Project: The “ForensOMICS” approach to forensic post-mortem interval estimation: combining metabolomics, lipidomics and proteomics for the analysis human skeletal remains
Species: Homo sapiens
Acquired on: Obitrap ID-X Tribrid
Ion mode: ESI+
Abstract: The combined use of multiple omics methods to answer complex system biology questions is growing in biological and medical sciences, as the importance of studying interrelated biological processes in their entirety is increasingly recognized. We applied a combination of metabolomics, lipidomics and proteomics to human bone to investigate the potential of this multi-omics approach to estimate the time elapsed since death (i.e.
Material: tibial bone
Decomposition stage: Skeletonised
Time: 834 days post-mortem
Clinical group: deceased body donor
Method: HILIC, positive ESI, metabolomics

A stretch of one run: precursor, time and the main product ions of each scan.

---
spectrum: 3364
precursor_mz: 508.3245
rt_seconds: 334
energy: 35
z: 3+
Mz: [133.085, 154.325, 173.459, 177.111, 221.137, 221.732, 313.966, 330.287, 491.430, 1022.809]
h: [56, 21, 100, 32, 24, 21, 18, 18, 93, 26]

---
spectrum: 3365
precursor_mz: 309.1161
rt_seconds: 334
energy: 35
Mz: [59.049, 101.944, 127.145, 240.078, 309.116]
h: [28, 5, 5, 6, 100]

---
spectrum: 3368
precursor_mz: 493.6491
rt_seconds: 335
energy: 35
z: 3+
Mz: [133.085, 173.454, 173.464, 177.111, 221.137, 264.113, 408.719, 574.400, 574.451, 576.189]
h: [57, 62, 100, 54, 27, 18, 24, 20, 21, 24]

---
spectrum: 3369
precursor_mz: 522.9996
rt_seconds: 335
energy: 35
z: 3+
Mz: [133.085, 173.454, 173.464, 177.111, 221.138, 243.073, 309.192, 790.505, 818.250, 959.328]
h: [48, 53, 100, 36, 20, 15, 16, 19, 17, 15]

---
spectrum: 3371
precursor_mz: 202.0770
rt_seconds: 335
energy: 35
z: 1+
Mz: [66.890, 131.877, 141.116, 202.077]
h: [3, 3, 4, 100]

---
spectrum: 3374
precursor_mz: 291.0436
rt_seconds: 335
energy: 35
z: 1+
Mz: [58.799, 61.069, 61.979, 71.325, 98.277, 173.455, 173.465, 175.438, 208.535, 291.043]
h: [7, 7, 7, 8, 8, 24, 17, 7, 8, 100]

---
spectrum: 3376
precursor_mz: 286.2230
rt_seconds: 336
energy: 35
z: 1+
Mz: [64.941, 70.065, 93.962, 100.075, 112.075, 213.247, 227.175, 286.223]
h: [20, 44, 23, 35, 36, 23, 28, 100]

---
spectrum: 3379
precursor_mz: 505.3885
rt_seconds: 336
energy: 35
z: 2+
Mz: [133.085, 173.453, 173.462, 177.111, 199.125, 221.138, 341.340, 362.221, 547.332, 818.004]
h: [54, 19, 100, 34, 12, 18, 11, 22, 11, 10]

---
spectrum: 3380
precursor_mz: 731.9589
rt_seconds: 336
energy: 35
Mz: [89.060, 94.858, 103.131, 133.081, 133.086, 177.113, 265.198, 716.913]
h: [100, 17, 16, 30, 91, 27, 17, 19]

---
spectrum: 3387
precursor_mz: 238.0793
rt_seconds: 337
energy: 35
Mz: [54.059, 54.060, 55.052, 75.070, 79.049, 121.105, 152.831, 238.079]
h: [14, 13, 13, 13, 15, 13, 15, 100]

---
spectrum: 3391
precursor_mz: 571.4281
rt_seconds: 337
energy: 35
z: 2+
Mz: [133.085, 173.455, 173.464, 177.111, 199.125, 221.138, 365.173, 428.762, 989.689, 993.741]
h: [100, 53, 84, 42, 24, 24, 15, 16, 16, 18]

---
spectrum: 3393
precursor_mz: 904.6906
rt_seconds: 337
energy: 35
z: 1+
Mz: [133.085, 177.112, 184.105, 205.966, 318.997, 460.344, 463.055, 657.135, 702.702, 888.663]
h: [57, 65, 55, 60, 62, 59, 61, 56, 55, 100]

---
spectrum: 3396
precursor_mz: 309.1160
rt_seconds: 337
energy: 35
Mz: [59.049, 59.060, 80.987, 93.095, 107.051, 120.960, 132.832, 146.816, 204.106, 309.116]
h: [25, 8, 7, 7, 8, 7, 7, 7, 7, 100]

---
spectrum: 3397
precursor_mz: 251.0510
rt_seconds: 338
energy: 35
Mz: [58.891, 59.049, 85.010, 87.026, 98.984, 112.046, 115.021, 203.886, 228.178, 240.260]
h: [16, 100, 25, 31, 77, 15, 82, 16, 16, 16]

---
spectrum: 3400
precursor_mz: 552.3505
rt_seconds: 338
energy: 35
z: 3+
Mz: [147.339, 147.347, 147.357, 147.366, 147.374, 173.462, 177.111, 221.138, 468.430, 535.455]
h: [37, 37, 59, 46, 33, 54, 69, 55, 38, 100]

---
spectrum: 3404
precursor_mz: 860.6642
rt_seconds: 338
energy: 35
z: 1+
Mz: [94.894, 98.063, 122.896, 131.871, 133.085, 214.821, 382.832, 400.303, 445.847, 642.222]
h: [24, 33, 38, 43, 100, 52, 56, 53, 56, 62]

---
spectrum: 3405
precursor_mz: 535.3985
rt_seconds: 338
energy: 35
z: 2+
Mz: [133.085, 173.461, 202.402, 246.848, 314.681, 353.925, 491.430, 594.738, 684.825, 758.982]
h: [16, 100, 10, 9, 9, 10, 11, 12, 11, 12]

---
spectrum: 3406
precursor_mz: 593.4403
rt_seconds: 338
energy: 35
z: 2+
Mz: [133.085, 147.355, 147.366, 147.374, 173.463, 404.194, 506.338, 657.865, 693.690, 739.374]
h: [100, 95, 55, 49, 67, 57, 55, 54, 50, 53]

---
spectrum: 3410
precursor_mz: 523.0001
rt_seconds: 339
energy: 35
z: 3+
Mz: [133.085, 173.456, 173.463, 177.111, 221.137, 789.600, 1015.816, 1116.650, 1210.545, 1232.218]
h: [100, 47, 56, 76, 46, 31, 34, 33, 32, 34]

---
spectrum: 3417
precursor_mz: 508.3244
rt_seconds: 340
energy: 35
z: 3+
Mz: [133.085, 147.341, 147.350, 147.359, 147.369, 173.463, 177.111, 221.137, 491.429, 629.366]
h: [100, 36, 41, 46, 31, 37, 73, 43, 83, 32]

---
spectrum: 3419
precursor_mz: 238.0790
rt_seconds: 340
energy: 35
Mz: [73.933, 112.070, 158.845, 198.847, 238.079]
h: [10, 8, 9, 10, 100]

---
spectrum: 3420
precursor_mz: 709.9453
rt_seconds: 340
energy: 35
Mz: [87.044, 89.060, 133.086, 177.112, 209.056, 243.167, 496.272, 608.399, 628.048, 664.459]
h: [18, 100, 33, 14, 12, 10, 16, 12, 11, 16]

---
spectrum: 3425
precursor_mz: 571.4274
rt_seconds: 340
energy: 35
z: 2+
Mz: [133.085, 134.089, 173.458, 173.467, 177.111, 221.137, 362.750, 507.769, 563.916, 648.946]
h: [89, 13, 100, 23, 24, 13, 12, 13, 12, 12]

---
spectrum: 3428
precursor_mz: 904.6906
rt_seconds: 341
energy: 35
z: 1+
Mz: [125.893, 127.971, 133.085, 139.026, 224.065, 332.014, 506.445, 683.131, 691.587, 830.041]
h: [54, 49, 100, 53, 61, 72, 61, 69, 74, 86]

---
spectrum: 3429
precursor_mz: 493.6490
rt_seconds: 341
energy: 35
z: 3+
Mz: [133.085, 147.341, 147.349, 147.359, 147.367, 173.456, 173.463, 221.137, 328.535, 440.134]
h: [100, 33, 29, 37, 21, 29, 25, 28, 23, 28]

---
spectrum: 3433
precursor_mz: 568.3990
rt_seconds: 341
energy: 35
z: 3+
Mz: [173.455, 173.464, 239.005, 243.152, 292.192, 327.203, 429.273, 471.717, 551.449, 595.874]
h: [85, 100, 18, 20, 20, 19, 22, 26, 65, 20]

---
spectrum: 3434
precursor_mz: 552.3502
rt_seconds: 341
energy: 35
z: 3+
Mz: [173.455, 173.464, 177.111, 196.311, 283.175, 415.950, 420.705, 535.456, 641.330, 1459.089]
h: [80, 100, 36, 14, 20, 14, 14, 54, 15, 17]

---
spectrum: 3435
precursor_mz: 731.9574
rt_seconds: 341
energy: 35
Mz: [87.044, 89.060, 133.086, 177.112, 214.815, 239.174, 269.812]
h: [23, 100, 60, 30, 15, 15, 17]

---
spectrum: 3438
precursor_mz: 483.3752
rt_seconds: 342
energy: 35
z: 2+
Mz: [133.085, 168.582, 173.455, 173.465, 177.112, 243.044, 244.171, 284.177, 463.455, 827.893]
h: [77, 24, 96, 100, 42, 26, 28, 32, 33, 31]

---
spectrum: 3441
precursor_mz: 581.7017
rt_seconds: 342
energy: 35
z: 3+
Mz: [147.352, 147.360, 147.368, 173.458, 177.111, 282.021, 282.277, 454.825, 518.301, 537.532]
h: [79, 100, 81, 84, 56, 68, 64, 59, 63, 92]

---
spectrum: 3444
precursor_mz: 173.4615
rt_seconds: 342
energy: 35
Mz: [50.196, 52.010, 59.850, 64.811, 69.411, 70.594, 83.705, 116.020, 144.676, 173.461]
h: [31, 29, 28, 40, 28, 28, 29, 33, 32, 100]

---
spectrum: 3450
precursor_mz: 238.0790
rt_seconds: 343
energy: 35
Mz: [62.069, 97.012, 113.873, 114.866, 136.890, 154.974, 162.980, 204.857, 238.079]
h: [15, 17, 15, 15, 19, 16, 15, 18, 100]

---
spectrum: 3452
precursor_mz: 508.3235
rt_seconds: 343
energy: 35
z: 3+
Mz: [133.085, 173.457, 177.111, 199.124, 221.138, 237.160, 489.205, 491.429, 698.873, 1335.732]
h: [65, 48, 41, 24, 23, 21, 21, 100, 22, 23]

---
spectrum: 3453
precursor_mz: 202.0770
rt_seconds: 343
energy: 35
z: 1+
Mz: [66.185, 77.206, 147.330, 147.339, 147.349, 147.358, 147.367, 147.377, 173.460, 202.077]
h: [4, 4, 4, 4, 6, 9, 4, 5, 8, 100]

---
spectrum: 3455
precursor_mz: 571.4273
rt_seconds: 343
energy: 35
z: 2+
Mz: [133.085, 173.462, 177.111, 187.866, 288.564, 385.368, 665.142, 759.821, 905.685, 1044.237]
h: [100, 47, 44, 18, 17, 20, 18, 19, 20, 18]

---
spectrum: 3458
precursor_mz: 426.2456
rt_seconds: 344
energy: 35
Mz: [71.440, 95.218, 111.540, 115.086, 154.447, 155.365, 155.673, 173.459, 188.674, 205.578]
h: [22, 24, 24, 32, 24, 28, 28, 100, 28, 28]

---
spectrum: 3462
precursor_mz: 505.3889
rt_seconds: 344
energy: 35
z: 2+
Mz: [133.085, 173.457, 173.466, 177.111, 199.125, 221.137, 362.222, 374.022, 394.197, 524.667]
h: [80, 100, 20, 47, 15, 16, 17, 14, 15, 17]

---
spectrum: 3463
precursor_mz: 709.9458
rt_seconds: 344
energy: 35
Mz: [87.044, 89.060, 124.081, 133.086, 177.113, 195.947, 486.496, 496.267, 552.337, 664.459]
h: [21, 100, 14, 72, 32, 14, 13, 19, 17, 20]

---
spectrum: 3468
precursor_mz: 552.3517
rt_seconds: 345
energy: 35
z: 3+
Mz: [173.454, 173.463, 177.111, 221.137, 535.454, 710.068, 774.095, 883.646, 1134.137, 1401.132]
h: [43, 100, 28, 14, 30, 13, 13, 12, 12, 13]

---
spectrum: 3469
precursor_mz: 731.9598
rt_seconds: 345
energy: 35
Mz: [87.044, 89.060, 101.936, 133.086, 177.113, 324.160, 330.278, 381.333, 439.123, 654.052]
h: [21, 100, 18, 62, 43, 17, 17, 17, 17, 17]

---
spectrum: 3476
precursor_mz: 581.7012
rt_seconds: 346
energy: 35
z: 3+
Mz: [147.345, 147.353, 147.362, 147.372, 173.458, 177.111, 221.138, 537.535, 1530.006, 1652.566]
h: [68, 88, 88, 68, 100, 100, 72, 68, 63, 73]

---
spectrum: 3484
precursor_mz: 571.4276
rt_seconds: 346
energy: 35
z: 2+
Mz: [133.085, 173.456, 173.466, 177.112, 178.114, 221.137, 263.086, 310.409, 345.809, 428.762]
h: [100, 98, 42, 43, 17, 18, 15, 15, 15, 18]

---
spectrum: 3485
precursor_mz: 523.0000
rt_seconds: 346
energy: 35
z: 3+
Mz: [133.085, 173.462, 177.111, 221.138, 391.065, 447.948, 690.903, 739.919, 1186.139, 1245.397]
h: [100, 62, 59, 50, 21, 21, 21, 26, 23, 22]

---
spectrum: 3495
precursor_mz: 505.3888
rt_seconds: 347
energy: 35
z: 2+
Mz: [133.085, 155.099, 173.462, 177.111, 221.138, 362.222, 363.223, 432.926, 667.726, 728.005]
h: [89, 15, 100, 34, 22, 25, 13, 12, 13, 12]

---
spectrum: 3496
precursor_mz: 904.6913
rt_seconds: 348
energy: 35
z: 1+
Mz: [93.915, 112.859, 133.085, 304.865, 338.218, 431.277, 435.062, 703.720]
h: [41, 51, 98, 84, 98, 86, 100, 94]

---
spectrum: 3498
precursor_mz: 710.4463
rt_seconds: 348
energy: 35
Mz: [87.044, 89.060, 133.086, 162.859, 175.097, 177.112, 190.965, 325.980, 348.428, 665.463]
h: [40, 100, 54, 19, 19, 33, 17, 17, 19, 23]

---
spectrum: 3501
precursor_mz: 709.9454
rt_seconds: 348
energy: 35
Mz: [87.044, 89.060, 133.086, 177.112, 199.126, 221.138, 496.270, 500.729, 525.176, 664.458]
h: [21, 100, 63, 29, 12, 16, 20, 17, 13, 17]

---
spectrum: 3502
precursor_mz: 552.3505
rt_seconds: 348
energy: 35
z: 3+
Mz: [173.458, 173.467, 177.111, 199.125, 221.137, 242.907, 535.454, 1368.719, 1471.753, 1611.990]
h: [100, 15, 19, 12, 9, 9, 21, 10, 10, 10]

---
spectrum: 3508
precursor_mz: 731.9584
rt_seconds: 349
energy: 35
Mz: [87.044, 89.060, 133.086, 162.062, 177.112, 207.037, 221.139, 367.047, 530.512, 664.034]
h: [25, 100, 49, 14, 26, 14, 16, 15, 13, 19]

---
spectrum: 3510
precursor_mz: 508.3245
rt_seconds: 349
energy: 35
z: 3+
Mz: [133.085, 147.344, 147.353, 147.363, 147.372, 173.459, 177.111, 199.124, 221.138, 491.429]
h: [87, 25, 25, 32, 24, 35, 39, 25, 28, 100]

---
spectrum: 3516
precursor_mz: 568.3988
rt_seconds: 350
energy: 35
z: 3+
Mz: [147.349, 147.360, 147.368, 173.456, 173.463, 359.417, 392.159, 416.650, 551.448, 1317.588]
h: [61, 71, 58, 42, 53, 42, 44, 42, 100, 41]

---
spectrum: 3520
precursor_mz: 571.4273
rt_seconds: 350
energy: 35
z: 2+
Mz: [133.085, 173.455, 173.465, 177.111, 213.207, 221.138, 268.779, 744.420, 845.301, 862.585]
h: [100, 82, 98, 48, 21, 20, 20, 23, 21, 20]

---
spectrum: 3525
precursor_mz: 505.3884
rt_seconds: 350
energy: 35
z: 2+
Mz: [133.085, 173.462, 177.111, 199.125, 221.138, 271.442, 356.911, 362.222, 483.019, 677.483]
h: [71, 100, 29, 19, 24, 12, 12, 33, 12, 12]

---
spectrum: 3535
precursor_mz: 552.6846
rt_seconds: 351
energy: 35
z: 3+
Mz: [173.459, 177.111, 199.125, 208.403, 221.138, 283.172, 293.415, 318.389, 535.455, 561.624]
h: [100, 22, 13, 8, 13, 9, 10, 9, 40, 8]

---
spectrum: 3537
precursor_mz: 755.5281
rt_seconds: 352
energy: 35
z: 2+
Mz: [133.085, 173.459, 180.967, 254.224, 286.578, 393.646, 460.283, 521.035, 546.045, 1108.277]
h: [27, 100, 9, 9, 9, 9, 9, 9, 9, 10]

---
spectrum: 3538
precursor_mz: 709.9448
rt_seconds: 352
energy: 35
Mz: [87.044, 89.060, 133.086, 177.113, 221.139, 388.107, 496.269, 538.343, 552.333, 608.397]
h: [15, 100, 61, 19, 12, 14, 15, 13, 13, 18]

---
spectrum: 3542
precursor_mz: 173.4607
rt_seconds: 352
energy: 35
Mz: [51.508, 60.539, 61.241, 66.927, 68.296, 78.099, 104.206, 137.404, 154.631, 173.463]
h: [47, 52, 45, 45, 41, 44, 46, 45, 42, 100]

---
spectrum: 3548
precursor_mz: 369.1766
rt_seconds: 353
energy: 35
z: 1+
Mz: [66.932, 142.049, 199.071, 242.112, 270.108]
h: [25, 39, 100, 42, 70]

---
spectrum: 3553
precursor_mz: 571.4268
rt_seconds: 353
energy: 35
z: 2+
Mz: [133.085, 134.089, 173.459, 177.112, 188.953, 199.125, 221.137, 261.115, 1000.686, 1135.590]
h: [59, 12, 100, 17, 12, 11, 13, 12, 11, 12]

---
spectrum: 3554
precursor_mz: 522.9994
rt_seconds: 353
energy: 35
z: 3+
Mz: [133.085, 173.455, 173.465, 177.111, 179.228, 283.175, 309.965, 1038.798, 1388.932, 1475.381]
h: [50, 100, 99, 23, 15, 19, 14, 14, 18, 18]

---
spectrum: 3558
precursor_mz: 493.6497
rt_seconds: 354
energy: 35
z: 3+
Mz: [133.085, 173.455, 173.464, 177.111, 203.596, 392.668, 495.545, 516.421, 601.659, 1338.713]
h: [62, 72, 100, 24, 16, 17, 16, 16, 17, 16]

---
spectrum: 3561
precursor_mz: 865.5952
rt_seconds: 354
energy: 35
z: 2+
Mz: [147.339, 147.348, 147.357, 147.366, 147.375, 147.384, 173.456, 173.463, 865.607, 1094.628]
h: [26, 34, 34, 33, 25, 22, 31, 28, 100, 22]

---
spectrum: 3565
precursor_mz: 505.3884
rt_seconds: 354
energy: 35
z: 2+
Mz: [133.085, 173.456, 173.466, 177.111, 221.138, 312.501, 362.221, 458.766, 636.735, 701.666]
h: [100, 100, 36, 51, 23, 19, 27, 17, 20, 20]

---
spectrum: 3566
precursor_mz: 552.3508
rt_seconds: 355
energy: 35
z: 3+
Mz: [173.460, 177.112, 221.137, 282.403, 380.421, 499.159, 503.576, 535.456, 650.050, 938.519]
h: [100, 26, 13, 9, 9, 10, 9, 32, 10, 9]

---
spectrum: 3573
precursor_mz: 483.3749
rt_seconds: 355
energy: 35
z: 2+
Mz: [133.085, 147.344, 147.353, 147.363, 147.372, 173.459, 177.111, 284.178, 340.209, 681.933]
h: [100, 44, 52, 49, 50, 70, 74, 40, 52, 39]

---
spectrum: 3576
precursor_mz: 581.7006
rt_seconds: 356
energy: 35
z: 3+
Mz: [173.454, 173.463, 177.111, 219.131, 221.138, 226.489, 396.811, 537.533, 685.782, 1106.877]
h: [20, 100, 28, 13, 14, 15, 13, 30, 13, 14]

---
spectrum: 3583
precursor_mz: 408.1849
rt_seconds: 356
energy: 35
Mz: [89.059, 94.050, 95.118, 96.132, 105.069, 158.839, 195.122, 217.027, 391.429, 408.184]
h: [12, 6, 6, 6, 7, 6, 19, 6, 7, 100]

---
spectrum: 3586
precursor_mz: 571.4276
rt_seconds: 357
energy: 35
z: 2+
Mz: [133.085, 155.099, 173.462, 177.111, 221.138, 242.636, 410.928, 428.762, 785.486, 803.340]
h: [67, 8, 100, 27, 12, 9, 8, 15, 12, 10]

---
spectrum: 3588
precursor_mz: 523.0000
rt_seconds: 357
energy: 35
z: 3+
Mz: [133.085, 173.456, 173.463, 177.111, 221.137, 223.582, 314.624, 908.733, 1108.063, 1378.169]
h: [100, 19, 22, 58, 36, 20, 18, 19, 18, 23]

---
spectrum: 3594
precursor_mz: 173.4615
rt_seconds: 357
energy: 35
Mz: [51.160, 52.595, 56.325, 84.275, 89.923, 147.581, 154.287, 165.651, 170.443, 173.459]
h: [17, 17, 15, 14, 15, 14, 15, 14, 15, 100]

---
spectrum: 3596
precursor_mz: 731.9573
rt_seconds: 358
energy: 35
Mz: [87.044, 89.060, 133.086, 146.823, 177.113, 250.800, 340.096, 407.888, 420.108, 603.776]
h: [19, 100, 51, 14, 36, 14, 17, 15, 13, 14]

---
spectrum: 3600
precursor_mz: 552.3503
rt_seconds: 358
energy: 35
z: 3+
Mz: [155.098, 173.456, 173.465, 177.111, 199.125, 221.137, 245.571, 535.455, 977.942, 1234.566]
h: [17, 100, 68, 27, 18, 34, 14, 74, 17, 15]

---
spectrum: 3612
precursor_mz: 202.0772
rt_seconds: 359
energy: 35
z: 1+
Mz: [53.964, 87.942, 102.091, 109.880, 202.077]
h: [3, 3, 4, 3, 100]

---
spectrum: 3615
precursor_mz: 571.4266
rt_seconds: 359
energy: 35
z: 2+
Mz: [133.085, 134.088, 173.458, 175.359, 177.111, 221.136, 268.593, 759.286, 949.725, 994.735]
h: [47, 14, 100, 9, 21, 10, 11, 11, 12, 11]

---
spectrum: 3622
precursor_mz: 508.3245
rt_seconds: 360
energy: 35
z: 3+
Mz: [133.085, 173.462, 177.111, 199.124, 221.137, 491.430, 540.663, 660.897, 1115.148, 1157.820]
h: [71, 100, 60, 16, 29, 74, 16, 14, 14, 15]

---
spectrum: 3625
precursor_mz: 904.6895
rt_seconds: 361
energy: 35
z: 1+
Mz: [108.926, 134.139, 139.978, 146.950, 162.091, 220.149, 423.798, 426.258, 431.704, 796.810]
h: [56, 62, 68, 72, 73, 87, 95, 91, 92, 100]

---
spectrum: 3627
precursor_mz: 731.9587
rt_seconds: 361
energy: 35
Mz: [87.044, 88.874, 89.060, 133.086, 177.112, 355.683, 479.990, 550.816, 569.453, 637.985]
h: [30, 11, 100, 75, 17, 12, 12, 12, 12, 12]

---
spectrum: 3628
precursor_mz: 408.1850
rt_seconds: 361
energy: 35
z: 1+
Mz: [85.903, 89.059, 110.089, 144.870, 195.122, 197.792, 206.905, 231.251, 275.703, 408.185]
h: [5, 9, 5, 6, 8, 6, 5, 5, 5, 100]

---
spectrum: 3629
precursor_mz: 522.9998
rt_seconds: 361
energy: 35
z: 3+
Mz: [133.085, 173.454, 173.464, 177.111, 347.302, 420.646, 692.894, 775.476, 799.479, 1451.301]
h: [99, 56, 100, 73, 22, 25, 25, 24, 23, 26]

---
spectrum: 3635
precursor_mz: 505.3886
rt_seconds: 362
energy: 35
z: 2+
Mz: [133.085, 173.461, 177.111, 194.035, 221.138, 331.230, 343.926, 362.222, 423.217, 488.248]
h: [46, 100, 22, 8, 14, 9, 8, 21, 9, 9]

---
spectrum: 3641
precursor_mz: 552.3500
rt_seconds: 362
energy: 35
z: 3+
Mz: [173.456, 173.465, 177.111, 184.656, 221.138, 283.175, 535.455, 904.859, 1467.487, 1475.463]
h: [100, 57, 60, 18, 29, 30, 45, 18, 18, 21]

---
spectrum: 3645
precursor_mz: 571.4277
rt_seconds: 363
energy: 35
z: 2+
Mz: [117.090, 133.085, 173.461, 177.111, 199.124, 221.137, 614.982, 677.814, 1054.570, 1111.267]
h: [13, 60, 100, 24, 12, 15, 11, 12, 12, 13]

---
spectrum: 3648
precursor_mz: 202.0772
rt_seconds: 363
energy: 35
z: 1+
Mz: [74.046, 95.132, 102.091, 108.083, 113.936, 123.040, 141.183, 197.816, 202.077]
h: [3, 3, 3, 3, 3, 3, 3, 3, 100]

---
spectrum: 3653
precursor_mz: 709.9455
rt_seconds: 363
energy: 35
Mz: [87.044, 89.060, 133.086, 177.112, 182.217, 221.139, 312.692, 496.270, 497.367, 618.874]
h: [28, 100, 64, 21, 11, 12, 10, 16, 10, 12]

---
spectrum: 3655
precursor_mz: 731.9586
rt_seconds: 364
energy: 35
Mz: [87.044, 89.060, 133.086, 177.113, 221.138, 221.834, 532.493]
h: [20, 100, 56, 35, 17, 10, 13]

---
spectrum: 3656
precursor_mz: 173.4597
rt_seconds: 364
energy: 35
Mz: [50.330, 54.537, 54.569, 54.571, 60.862, 61.236, 67.963, 100.605, 156.851, 173.460]
h: [20, 19, 19, 21, 19, 18, 20, 19, 21, 100]

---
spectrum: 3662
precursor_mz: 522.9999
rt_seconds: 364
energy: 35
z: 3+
Mz: [133.085, 173.456, 173.466, 177.112, 221.138, 243.580, 318.383, 962.796, 1115.116, 1201.991]
h: [78, 100, 65, 33, 57, 20, 20, 21, 21, 20]

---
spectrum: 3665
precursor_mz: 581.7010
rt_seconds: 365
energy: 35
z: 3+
Mz: [147.338, 147.346, 147.354, 147.363, 147.380, 173.459, 177.112, 221.137, 537.537, 1620.691]
h: [43, 68, 59, 68, 54, 74, 100, 45, 46, 50]

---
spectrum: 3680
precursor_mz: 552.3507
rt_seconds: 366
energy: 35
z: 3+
Mz: [173.457, 173.466, 177.111, 199.125, 221.137, 283.175, 412.367, 535.455, 651.092, 714.266]
h: [100, 25, 45, 23, 34, 15, 15, 57, 16, 18]

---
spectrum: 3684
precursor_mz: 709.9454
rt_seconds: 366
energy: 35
Mz: [87.044, 89.060, 133.086, 171.959, 177.113, 221.138, 447.903, 496.270, 664.461, 689.808]
h: [36, 100, 64, 11, 38, 19, 12, 14, 15, 14]

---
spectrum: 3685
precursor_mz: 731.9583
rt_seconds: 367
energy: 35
Mz: [87.044, 89.060, 102.068, 133.086, 177.113, 207.086, 216.811, 230.902, 257.951, 360.237]
h: [26, 100, 11, 63, 28, 9, 10, 9, 10, 11]

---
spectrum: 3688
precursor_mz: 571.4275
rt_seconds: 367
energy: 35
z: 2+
Mz: [133.085, 147.344, 147.354, 147.364, 147.373, 173.461, 177.111, 199.124, 221.137, 281.129]
h: [100, 26, 43, 39, 38, 41, 64, 31, 39, 27]

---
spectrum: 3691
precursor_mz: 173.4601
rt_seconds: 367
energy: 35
Mz: [50.640, 56.585, 63.133, 68.797, 75.574, 78.706, 98.915, 154.714, 166.478, 173.464]
h: [40, 36, 38, 38, 38, 36, 36, 40, 44, 100]

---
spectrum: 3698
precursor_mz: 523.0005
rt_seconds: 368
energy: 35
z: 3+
Mz: [133.085, 173.455, 173.464, 177.111, 199.124, 209.690, 221.137, 477.624, 492.696, 1454.555]
h: [100, 38, 88, 70, 37, 23, 53, 22, 24, 24]

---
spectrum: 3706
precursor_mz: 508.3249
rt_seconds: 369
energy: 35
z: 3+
Mz: [133.085, 147.343, 147.353, 147.362, 173.458, 177.111, 223.154, 491.428, 576.398, 1498.806]
h: [100, 26, 40, 35, 39, 44, 25, 68, 25, 27]

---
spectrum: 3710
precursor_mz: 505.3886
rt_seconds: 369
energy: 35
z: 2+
Mz: [133.085, 173.458, 173.467, 177.111, 221.137, 337.899, 362.222, 591.358, 662.282, 793.750]
h: [100, 59, 23, 50, 31, 19, 37, 20, 19, 20]

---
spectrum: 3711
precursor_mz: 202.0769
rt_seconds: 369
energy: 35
Mz: [52.943, 55.930, 58.089, 59.949, 202.077]
h: [4, 3, 4, 3, 100]

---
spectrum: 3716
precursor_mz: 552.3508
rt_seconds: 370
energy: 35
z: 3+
Mz: [173.457, 173.466, 177.111, 199.125, 221.138, 283.174, 374.003, 504.518, 535.455, 1521.263]
h: [100, 25, 36, 18, 29, 12, 10, 10, 52, 12]

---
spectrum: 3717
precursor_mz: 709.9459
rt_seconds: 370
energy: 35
Mz: [87.044, 89.060, 92.915, 133.086, 177.113, 221.139, 496.274, 629.720, 664.456, 666.705]
h: [42, 100, 15, 64, 36, 12, 15, 12, 14, 12]

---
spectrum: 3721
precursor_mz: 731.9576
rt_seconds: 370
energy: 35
Mz: [87.044, 89.060, 129.859, 133.086, 158.896, 177.113, 221.139, 256.010, 267.124, 375.685]
h: [17, 100, 9, 79, 8, 37, 12, 9, 10, 9]

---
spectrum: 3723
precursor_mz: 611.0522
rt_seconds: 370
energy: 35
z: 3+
Mz: [147.335, 147.343, 147.351, 147.360, 147.369, 147.377, 173.459, 177.112, 221.138, 619.097]
h: [55, 96, 89, 90, 64, 69, 100, 60, 66, 57]

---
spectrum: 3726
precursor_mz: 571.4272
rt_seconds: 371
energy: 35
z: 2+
Mz: [133.085, 134.088, 173.459, 173.467, 177.111, 221.138, 228.734, 328.296, 486.660, 814.401]
h: [62, 11, 100, 16, 36, 13, 14, 11, 11, 12]

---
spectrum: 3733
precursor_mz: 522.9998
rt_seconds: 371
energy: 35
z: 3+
Mz: [133.085, 173.457, 173.466, 177.111, 199.124, 221.138, 243.150, 309.189, 454.570, 1475.385]
h: [50, 100, 21, 26, 17, 25, 15, 15, 12, 11]

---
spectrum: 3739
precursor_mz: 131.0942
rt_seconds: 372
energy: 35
Mz: [60.055, 70.065, 71.068, 72.052, 113.090]
h: [5, 43, 100, 9, 7]

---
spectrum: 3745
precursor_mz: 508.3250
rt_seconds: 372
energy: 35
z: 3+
Mz: [133.085, 173.454, 173.463, 177.112, 221.138, 466.430, 491.428, 642.973, 828.207, 850.177]
h: [100, 30, 42, 28, 44, 17, 53, 17, 19, 18]

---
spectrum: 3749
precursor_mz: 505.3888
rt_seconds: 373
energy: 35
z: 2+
Mz: [133.085, 173.452, 173.460, 177.111, 221.138, 353.656, 362.221, 405.226, 876.574, 927.938]
h: [59, 17, 100, 27, 19, 11, 16, 10, 11, 10]

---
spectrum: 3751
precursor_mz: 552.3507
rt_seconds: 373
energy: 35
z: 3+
Mz: [173.456, 173.465, 177.111, 221.137, 236.408, 272.871, 354.735, 535.454, 1548.359, 1622.589]
h: [100, 52, 41, 29, 14, 14, 14, 43, 15, 15]

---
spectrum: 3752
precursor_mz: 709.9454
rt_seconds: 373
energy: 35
Mz: [87.044, 89.060, 131.070, 133.086, 156.921, 177.112, 243.836, 251.911, 320.965, 519.458]
h: [35, 100, 10, 63, 9, 22, 8, 8, 10, 9]

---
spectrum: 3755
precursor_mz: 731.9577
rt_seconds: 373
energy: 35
Mz: [87.044, 89.060, 90.002, 133.087, 177.112, 221.139, 357.078, 540.749]
h: [30, 100, 14, 65, 34, 15, 16, 17]

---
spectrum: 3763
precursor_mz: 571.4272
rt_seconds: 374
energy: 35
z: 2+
Mz: [133.085, 173.460, 177.111, 221.138, 377.200, 428.763, 489.508, 517.564, 563.412, 659.387]
h: [100, 75, 38, 36, 22, 21, 21, 21, 24, 22]

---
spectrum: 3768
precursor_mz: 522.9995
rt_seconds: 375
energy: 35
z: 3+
Mz: [133.085, 173.459, 177.111, 198.566, 221.138, 243.151, 283.175, 359.857, 963.177, 1026.392]
h: [79, 100, 34, 10, 27, 14, 13, 10, 12, 14]

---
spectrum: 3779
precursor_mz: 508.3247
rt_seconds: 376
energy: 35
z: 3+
Mz: [133.085, 173.460, 177.111, 221.137, 229.650, 306.806, 491.429, 532.514, 534.497, 599.359]
h: [100, 52, 61, 28, 20, 17, 40, 17, 16, 16]

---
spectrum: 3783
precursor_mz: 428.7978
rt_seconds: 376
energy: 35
Mz: [261.260, 357.368, 393.123, 399.874, 407.312, 416.872]
h: [73, 100, 78, 89, 75, 79]

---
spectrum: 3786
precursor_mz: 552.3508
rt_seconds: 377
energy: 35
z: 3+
Mz: [173.461, 177.111, 199.124, 210.679, 221.137, 283.174, 314.223, 535.456, 909.984, 1452.720]
h: [100, 33, 20, 8, 21, 11, 8, 34, 9, 10]

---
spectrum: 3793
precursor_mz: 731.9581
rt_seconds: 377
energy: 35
Mz: [87.044, 89.060, 102.068, 133.086, 148.022, 154.041, 177.113, 221.139, 321.156, 513.525]
h: [22, 100, 8, 58, 8, 8, 27, 13, 8, 9]

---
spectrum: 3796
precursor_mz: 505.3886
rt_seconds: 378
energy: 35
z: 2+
Mz: [133.085, 173.459, 177.111, 201.105, 207.637, 362.222, 389.491, 441.106, 782.424, 949.228]
h: [70, 100, 25, 12, 13, 13, 12, 12, 15, 12]

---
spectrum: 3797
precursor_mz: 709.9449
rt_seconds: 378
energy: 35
Mz: [87.044, 89.060, 133.086, 134.090, 177.113, 181.111, 199.126, 221.139, 496.271, 664.460]
h: [26, 100, 72, 11, 29, 7, 8, 12, 11, 11]

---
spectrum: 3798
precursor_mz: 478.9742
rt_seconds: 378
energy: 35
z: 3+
Mz: [133.085, 147.338, 147.347, 147.356, 147.365, 147.374, 173.461, 177.111, 310.027, 429.978]
h: [100, 32, 25, 44, 29, 28, 50, 41, 22, 23]
